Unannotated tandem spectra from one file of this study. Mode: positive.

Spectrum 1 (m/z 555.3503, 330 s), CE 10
peaks = [(555.3501,1000)]

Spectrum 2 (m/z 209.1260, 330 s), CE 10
peaks = [(84.9595,28),(125.9861,77),(126.9894,11),(143.9967,117),(145.0000,17),(162.0074,14),(167.0128,8),(167.9743,11),(186.0070,11),(209.1261,1000)]

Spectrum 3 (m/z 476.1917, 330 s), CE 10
peaks = [(476.1913,1000)]

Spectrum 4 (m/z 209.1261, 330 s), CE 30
peaks = [(56.9646,88),(70.0649,24),(84.9596,1000),(85.9629,40),(102.9701,255),(120.9808,121),(143.9967,28),(186.9648,30),(203.9384,106),(209.1262,278)]

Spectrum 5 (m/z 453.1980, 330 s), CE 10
peaks = [(453.1977,1000)]

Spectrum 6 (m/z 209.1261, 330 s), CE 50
peaks = [(55.9342,76),(56.9646,625),(84.9595,1000),(85.9629,44),(90.9475,47),(102.9701,281),(120.9807,147),(176.9806,48),(186.9357,53),(203.9384,119)]

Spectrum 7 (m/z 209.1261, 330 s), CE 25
peaks = [(56.9646,43),(84.9595,798),(85.9628,34),(102.9701,192),(120.9807,78),(125.9861,43),(143.9967,70),(186.9647,34),(203.9384,71),(209.1261,1000)]

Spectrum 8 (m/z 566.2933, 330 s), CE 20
peaks = [(95.0606,17),(122.0714,28),(221.1399,18),(249.1347,141),(364.1614,77),(435.1984,135),(436.2019,15),(453.2091,12),(548.2827,29),(566.2929,1000)]

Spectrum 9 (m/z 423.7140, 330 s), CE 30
peaks = [(72.0811,713),(84.0446,293),(88.0395,262),(102.0551,245),(118.0864,250),(129.1024,526),(181.0609,374),(199.0714,198),(217.0819,1000),(245.0769,474)]

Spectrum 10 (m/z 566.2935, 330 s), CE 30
peaks = [(95.0607,667),(122.0715,626),(150.0664,114),(221.1398,728),(249.1347,1000),(364.1615,840),(365.1648,87),(407.2038,105),(435.1985,479),(566.2929,406)]

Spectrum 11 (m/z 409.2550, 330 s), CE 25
peaks = [(154.0862,576),(171.1128,127),(172.0968,1000),(189.1234,170),(315.1968,116),(336.7178,243),(342.2022,739),(385.2444,203),(400.2498,137),(409.2550,961)]

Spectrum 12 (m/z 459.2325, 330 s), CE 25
peaks = [(72.0811,1000),(84.0446,58),(90.0551,264),(102.0552,54),(129.1024,78),(181.0609,63),(189.1235,124),(199.0716,53),(217.0819,385),(245.0769,426)]

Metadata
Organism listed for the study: Homo sapiens
Title: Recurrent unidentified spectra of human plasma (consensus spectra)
